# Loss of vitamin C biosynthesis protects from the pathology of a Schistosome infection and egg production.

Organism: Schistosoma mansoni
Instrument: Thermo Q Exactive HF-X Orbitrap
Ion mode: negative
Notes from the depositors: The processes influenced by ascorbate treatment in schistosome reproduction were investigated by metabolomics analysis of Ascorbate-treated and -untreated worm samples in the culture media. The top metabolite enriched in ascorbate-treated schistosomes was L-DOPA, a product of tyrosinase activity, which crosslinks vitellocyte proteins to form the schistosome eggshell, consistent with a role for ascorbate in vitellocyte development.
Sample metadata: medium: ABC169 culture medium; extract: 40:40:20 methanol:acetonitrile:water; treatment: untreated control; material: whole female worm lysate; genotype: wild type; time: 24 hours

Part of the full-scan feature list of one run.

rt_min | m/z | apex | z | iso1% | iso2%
8.56 | 110.985 | 8.0e6 | - | - | -
8.56 | 247.094 | 3.3e6 | 1 | 15 | -
8.58 | 121.030 | 2.0e7 | - | - | -
8.58 | 132.030 | 7.3e6 | - | - | -
8.58 | 78.959 | 6.7e6 | - | - | -
8.58 | 141.017 | 6.0e6 | - | - | -
8.58 | 291.049 | 3.4e6 | 1 | 8 | -
8.60 | 87.009 | 8.2e6 | - | - | -
8.60 | 283.030 | 4.4e6 | 1 | 8 | 4
8.62 | 215.033 | 4.2e7 | 1 | 5 | 32
8.62 | 243.062 | 1.1e7 | 1 | 8 | -
8.64 | 179.056 | 2.6e8 | 1 | 0 | 1
8.64 | 239.077 | 1.7e8 | 1 | 8 | 1
8.64 | 367.105 | 2.8e7 | 1 | 13 | 3
8.64 | 161.045 | 2.1e7 | 1 | 5 | -
8.64 | 180.059 | 1.6e7 | 1 | 1 | 1
8.64 | 88.040 | 1.4e7 | - | - | -
8.64 | 125.024 | 3.8e6 | 1 | 6 | -
8.64 | 258.038 | 3.6e6 | 1 | 6 | -
8.66 | 366.109 | 7.2e6 | 1 | 14 | -
8.66 | 154.062 | 3.9e6 | 1 | 7 | -
8.67 | 121.030 | 3.3e7 | 1 | 7 | -
8.67 | 233.078 | 7.6e6 | - | - | -
8.69 | 165.019 | 1.5e8 | 1 | 8 | 1
8.71 | 121.029 | 3.4e7 | 1 | 6 | -
8.73 | 96.970 | 6.4e6 | - | - | -
8.79 | 89.024 | 8.5e6 | - | - | -
8.81 | 121.030 | 2.2e7 | - | - | -
8.81 | 558.064 | 6.0e6 | 1 | 15 | 5
8.83 | 88.040 | 1.2e7 | - | - | -
8.83 | 117.019 | 6.1e6 | - | - | -
8.86 | 333.059 | 1.8e7 | 1 | 8 | 2
8.86 | 78.959 | 6.3e6 | - | - | -
8.90 | 323.029 | 4.6e6 | 1 | 8 | 2
8.92 | 89.024 | 7.7e6 | - | - | -
8.94 | 96.970 | 2.2e7 | - | - | -
8.96 | 121.030 | 1.2e7 | - | - | -
8.98 | 96.970 | 3.5e7 | - | - | -
9.00 | 168.991 | 3.3e6 | 1 | 3 | 7
9.02 | 606.074 | 2.7e7 | 1 | 19 | 5
9.02 | 89.024 | 7.9e6 | - | - | -
9.04 | 96.970 | 4.0e7 | - | - | -
9.04 | 78.959 | 2.0e7 | - | - | -
9.05 | 166.023 | 4.5e6 | - | - | -
9.07 | 96.970 | 6.1e7 | - | - | -
9.07 | 229.012 | 8.0e6 | 1 | 5 | -
9.09 | 78.959 | 2.7e7 | - | - | -
9.11 | 96.970 | 7.2e7 | 1 | 0 | 1
9.11 | 78.959 | 2.9e7 | - | - | -
9.11 | 194.947 | 1.1e7 | - | - | -
9.13 | 117.019 | 1.4e7 | 1 | 4 | -
9.13 | 88.040 | 9.0e6 | - | - | -
9.15 | 78.959 | 2.7e7 | - | - | -
9.15 | 121.030 | 9.4e6 | - | - | -
9.15 | 133.014 | 4.6e6 | - | - | -
9.17 | 426.022 | 5.7e7 | 1 | 10 | 2
9.17 | 119.035 | 1.3e7 | - | - | -
9.17 | 89.024 | 7.8e6 | - | - | -
9.19 | 259.022 | 8.7e6 | 1 | 6 | 2
9.21 | 89.025 | 7.4e6 | - | - | -
9.23 | 133.014 | 2.9e7 | - | - | -
9.26 | 96.970 | 3.4e7 | - | - | -
9.26 | 119.035 | 1.2e7 | - | - | -
9.28 | 89.024 | 6.9e6 | - | - | -
9.28 | 128.035 | 3.8e6 | - | - | -
9.30 | 141.017 | 4.3e6 | - | - | -
9.30 | 166.023 | 3.8e6 | - | - | -
9.32 | 121.030 | 1.2e7 | - | - | -
9.38 | 89.024 | 7.8e6 | - | - | -
9.38 | 145.014 | 6.9e6 | 1 | 5 | 1
9.42 | 96.970 | 1.0e7 | - | - | -
9.44 | 141.017 | 4.6e6 | - | - | -
9.46 | 133.014 | 6.4e7 | - | - | -
9.46 | 96.970 | 9.8e6 | - | - | -
9.53 | 133.014 | 9.6e7 | 1 | 4 | 1
9.53 | 115.004 | 6.9e6 | 1 | 4 | -
9.53 | 236.988 | 4.4e6 | 1 | 4 | 5
9.55 | 121.030 | 7.3e6 | - | - | -
9.57 | 89.024 | 7.3e6 | - | - | -
9.57 | 114.056 | 4.4e6 | - | - | -
9.63 | 119.035 | 1.2e7 | - | - | -
9.63 | 166.023 | 3.8e6 | - | - | -
9.65 | 89.025 | 6.2e6 | - | - | -
9.65 | 362.051 | 5.4e6 | 1 | 10 | 1
9.67 | 259.022 | 9.0e6 | 1 | 6 | 1
9.67 | 199.969 | 7.2e6 | 1 | 3 | 8
9.69 | 119.035 | 1.1e7 | - | - | -
9.70 | 121.030 | 9.6e6 | - | - | -
9.72 | 88.040 | 6.9e6 | - | - | -
9.78 | 114.056 | 4.2e6 | - | - | -
9.84 | 121.030 | 1.1e7 | - | - | -
9.84 | 119.035 | 9.7e6 | - | - | -
9.84 | 166.023 | 3.8e6 | - | - | -
9.88 | 88.040 | 5.7e6 | - | - | -
9.91 | 119.035 | 1.2e7 | - | - | -
9.91 | 78.959 | 3.4e6 | - | - | -
9.97 | 263.475 | 8.4e6 | 2 | 16 | -
9.97 | 426.022 | 6.0e6 | 1 | 13 | 3
9.97 | 293.486 | 5.6e6 | 2 | 21 | -
9.99 | 505.988 | 4.3e7 | 1 | 10 | 3
9.99 | 587.979 | 6.0e6 | 1 | 21 | 11
10.01 | 78.959 | 3.3e6 | - | - | -
10.07 | 402.995 | 5.0e6 | 1 | 10 | 3
10.13 | 94.981 | 1.2e7 | - | - | -
10.13 | 141.017 | 8.0e6 | - | - | -
10.13 | 89.025 | 5.9e6 | - | - | -
10.13 | 88.040 | 5.6e6 | - | - | -
10.13 | 114.056 | 4.8e6 | - | - | -
10.13 | 133.014 | 3.6e6 | - | - | -
10.13 | 179.056 | 3.4e6 | - | - | -
10.14 | 166.023 | 3.5e6 | - | - | -
10.24 | 119.035 | 1.1e7 | - | - | -
10.24 | 89.024 | 5.7e6 | - | - | -
10.28 | 121.029 | 1.1e7 | - | - | -
10.30 | 96.960 | 3.6e6 | - | - | -
10.32 | 96.960 | 9.1e6 | - | - | -
10.32 | 121.030 | 8.0e6 | - | - | -
10.34 | 184.986 | 7.4e6 | 1 | 3 | 1
10.36 | 88.040 | 4.5e6 | - | - | -
10.37 | 282.953 | 3.7e6 | - | - | -
10.39 | 196.923 | 3.4e6 | - | - | -
10.41 | 119.035 | 1.4e7 | - | - | -
10.43 | 96.960 | 1.6e8 | 1 | 0 | 5
10.43 | 194.927 | 6.8e7 | - | - | -
10.45 | 196.923 | 5.6e6 | - | - | -
10.47 | 96.960 | 1.8e8 | 1 | 0 | 4
10.47 | 216.909 | 4.2e6 | - | - | -
10.49 | 121.030 | 5.3e6 | - | - | -
10.51 | 96.960 | 1.4e8 | - | - | -
10.53 | 174.937 | 3.5e6 | - | - | -
10.57 | 119.035 | 1.2e7 | - | - | -
10.57 | 89.024 | 5.8e6 | - | - | -
10.57 | 88.040 | 4.4e6 | - | - | -
10.60 | 165.019 | 4.4e7 | - | - | -
10.60 | 121.029 | 1.1e7 | - | - | -
10.66 | 121.030 | 8.0e6 | - | - | -
10.66 | 141.017 | 5.3e6 | - | - | -
10.68 | 89.024 | 5.5e6 | - | - | -
10.76 | 275.017 | 6.2e6 | 1 | 6 | 2
10.80 | 442.017 | 7.4e6 | 1 | 9 | 2
10.83 | 111.009 | 6.9e6 | - | - | -
10.85 | 191.020 | 1.0e8 | 1 | 7 | -
10.89 | 121.030 | 6.7e6 | - | - | -
10.89 | 155.002 | 6.4e6 | - | - | -
10.91 | 294.993 | 6.5e6 | - | - | -
10.93 | 255.233 | 1.9e7 | - | - | -
10.93 | 283.264 | 1.1e7 | - | - | -
10.97 | 111.009 | 1.1e7 | 1 | 5 | -
10.99 | 191.020 | 1.8e8 | 1 | 6 | 1
11.01 | 111.009 | 1.1e7 | 1 | 5 | 1
11.06 | 121.030 | 6.6e6 | - | - | -
11.08 | 89.024 | 5.4e6 | - | - | -
11.10 | 88.040 | 3.7e6 | - | - | -
11.12 | 119.035 | 1.1e7 | - | - | -
11.20 | 141.017 | 4.6e6 | - | - | -
11.22 | 173.009 | 5.2e6 | 1 | 7 | 1
11.26 | 338.989 | 8.5e6 | 1 | 6 | 2
11.27 | 119.035 | 1.1e7 | - | - | -
11.33 | 119.035 | 1.2e7 | - | - | -
11.39 | 89.025 | 4.5e6 | - | - | -
11.45 | 116.928 | 3.4e6 | - | - | -
11.51 | 89.024 | 5.0e6 | - | - | -
11.54 | 194.906 | 1.1e7 | - | - | -
11.54 | 88.040 | 3.4e6 | - | - | -
11.56 | 521.983 | 4.8e6 | 1 | 9 | 4
11.66 | 121.030 | 8.6e6 | - | - | -
11.68 | 194.906 | 1.4e7 | - | - | -
11.77 | 141.017 | 5.2e6 | - | - | -
11.79 | 194.906 | 1.9e7 | - | - | -
11.79 | 166.023 | 3.7e6 | - | - | -
11.79 | 134.895 | 3.3e6 | - | - | -
11.81 | 116.928 | 8.4e6 | - | - | -
11.81 | 89.025 | 4.4e6 | - | - | -
11.85 | 119.035 | 1.3e7 | - | - | -
11.91 | 89.024 | 4.9e6 | - | - | -
11.97 | 121.029 | 9.7e6 | - | - | -
11.97 | 166.023 | 3.3e6 | - | - | -
11.99 | 89.024 | 4.8e6 | - | - | -
12.02 | 121.029 | 9.5e6 | - | - | -
12.12 | 116.928 | 1.2e7 | - | - | -
12.12 | 119.035 | 1.2e7 | - | - | -
12.16 | 145.098 | 2.3e7 | 1 | 0 | -
12.20 | 194.906 | 2.8e7 | - | - | -
12.20 | 116.928 | 1.6e7 | - | - | -
12.20 | 121.030 | 9.0e6 | - | - | -
12.20 | 134.895 | 6.0e6 | - | - | -
12.20 | 195.906 | 3.9e6 | - | - | -
12.22 | 89.024 | 4.5e6 | - | - | -
12.23 | 134.895 | 5.5e6 | - | - | -
12.29 | 88.040 | 3.3e6 | - | - | -
12.31 | 89.024 | 5.0e6 | - | - | -
12.33 | 119.035 | 1.4e7 | - | - | -
12.41 | 194.906 | 1.5e7 | - | - | -
12.41 | 116.928 | 1.0e7 | - | - | -
12.44 | 119.035 | 1.3e7 | - | - | -
12.50 | 121.029 | 8.2e6 | - | - | -
12.56 | 173.104 | 1.8e7 | 1 | 6 | -
12.56 | 119.035 | 1.1e7 | - | - | -
12.63 | 179.014 | 3.4e6 | - | - | -
12.65 | 121.030 | 8.5e6 | - | - | -
